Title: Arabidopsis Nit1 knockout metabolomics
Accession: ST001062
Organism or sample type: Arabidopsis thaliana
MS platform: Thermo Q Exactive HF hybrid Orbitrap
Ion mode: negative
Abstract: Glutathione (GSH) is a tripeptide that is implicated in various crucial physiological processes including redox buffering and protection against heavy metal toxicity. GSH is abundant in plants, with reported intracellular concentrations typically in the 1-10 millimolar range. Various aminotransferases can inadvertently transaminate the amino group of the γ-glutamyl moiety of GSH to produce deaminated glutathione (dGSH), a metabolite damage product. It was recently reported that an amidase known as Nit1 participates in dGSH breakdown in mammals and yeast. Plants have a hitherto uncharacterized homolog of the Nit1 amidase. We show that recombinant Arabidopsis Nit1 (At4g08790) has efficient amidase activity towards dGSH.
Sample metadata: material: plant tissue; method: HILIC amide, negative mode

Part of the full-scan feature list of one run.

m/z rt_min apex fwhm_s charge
64.1289 4.94 2.3e5 4 -
139.0503 4.94 6.5e5 6 -
101.0232 4.95 8.0e5 5 -
163.0239 4.95 5.7e5 8 -
416.1058 4.96 3.0e6 3 1
71.0125 4.96 2.8e6 4 -
100.0028 4.96 1.8e6 3 -
381.0317 4.96 1.2e6 5 -
197.0120 4.96 7.9e5 3 -
354.9996 4.96 7.2e5 6 1
100.9324 4.96 6.4e5 4 -
288.9295 4.96 4.2e5 4 -
351.9805 4.96 4.1e5 4 -
121.0283 4.98 1.4e6 3 -
163.9638 4.98 7.3e5 5 -
355.9912 4.98 4.8e5 6 -
335.9856 4.98 3.6e5 6 -
72.9918 4.99 1.2e6 2 -
74.9897 4.99 5.8e5 8 -
516.1516 4.99 4.2e5 3 1
341.9960 4.99 3.2e5 4 -
194.1028 5.00 1.0e6 4 1
96.9588 5.01 1.1e6 1 -
96.9589 5.02 1.7e6 3 -
556.0662 5.02 7.7e5 2 1
119.0271 5.02 6.0e5 3 -
119.0298 5.02 3.0e5 3 -
480.1015 5.02 2.3e5 2 -
197.8074 5.02 1.8e6 2 -
195.8103 5.02 1.4e6 2 -
199.8045 5.02 1.0e6 2 -
315.8846 5.02 7.3e5 3 -
351.8616 5.02 7.3e5 3 -
353.8586 5.02 7.0e5 3 -
317.8816 5.02 3.7e5 2 -
112.9868 5.03 2.9e6 4 -
71.0125 5.03 1.7e6 6 -
551.1777 5.04 2.4e6 4 1
242.0153 5.05 1.1e6 13 -
132.8668 5.05 8.3e5 2 -
75.0074 5.05 7.6e5 1 -
389.1245 5.05 2.5e5 5 1
614.1735 5.06 5.3e5 4 1
216.9932 5.06 2.6e5 7 -
205.9938 5.07 4.9e5 12 -
100.0028 5.08 1.8e6 8 -
132.8667 5.08 1.5e6 2 -
72.9918 5.08 1.3e6 10 -
134.8639 5.08 9.8e5 5 -
224.0046 5.08 8.8e5 12 -
214.9961 5.08 8.5e5 8 1
117.0182 5.08 7.3e5 7 -
146.9650 5.08 4.2e5 5 -
581.1882 5.08 2.5e5 5 -
245.0068 5.08 2.3e5 4 -
75.0075 5.09 3.3e6 4 1
277.0202 5.09 3.2e6 4 1
399.1696 5.09 6.7e5 5 1
283.0309 5.09 5.8e5 4 -
247.0097 5.09 3.6e5 3 -
422.1308 5.09 3.0e5 3 -
681.1685 5.09 9.0e5 3 1
613.1339 5.09 5.5e5 3 1
156.0656 5.09 5.3e5 5 -
318.1195 5.09 4.2e5 5 -
136.8621 5.09 3.5e5 5 -
381.1155 5.09 3.1e5 4 -
265.0202 5.09 2.8e5 5 -
379.1250 5.09 2.5e5 5 -
364.1253 5.10 3.5e6 5 1
640.1531 5.10 2.4e6 3 1
83.0126 5.10 6.7e5 4 -
623.1627 5.10 5.3e5 4 1
331.0939 5.10 4.1e5 3 1
252.0515 5.10 3.1e5 4 -
64.1288 5.10 2.4e5 3 -
665.1736 5.11 2.6e5 3 1
416.1058 5.13 4.0e6 3 1
297.1192 5.13 1.9e6 4 1
261.0253 5.13 1.6e6 6 1
71.0125 5.13 1.4e6 12 -
83.0126 5.13 6.1e5 10 -
319.0307 5.13 5.0e5 7 1
516.1514 5.13 4.5e5 4 1
576.1127 5.13 3.4e5 3 -
96.9588 5.16 1.8e6 3 -
542.0507 5.16 4.8e5 2 -
201.8016 5.16 2.7e5 4 -
115.5232 5.16 2.5e5 3 -
168.8862 5.16 2.2e5 14 -
197.8074 5.16 2.5e6 4 -
187.8604 5.16 1.8e6 13 1
214.8796 5.16 1.4e6 15 -
72.9918 5.16 1.1e6 2 -
164.8353 5.16 2.6e5 10 -
96.9589 5.17 2.2e6 4 -
195.8103 5.17 1.9e6 4 -
199.8045 5.17 1.2e6 4 -
351.8615 5.17 1.0e6 6 1
162.8382 5.17 1.0e6 10 -
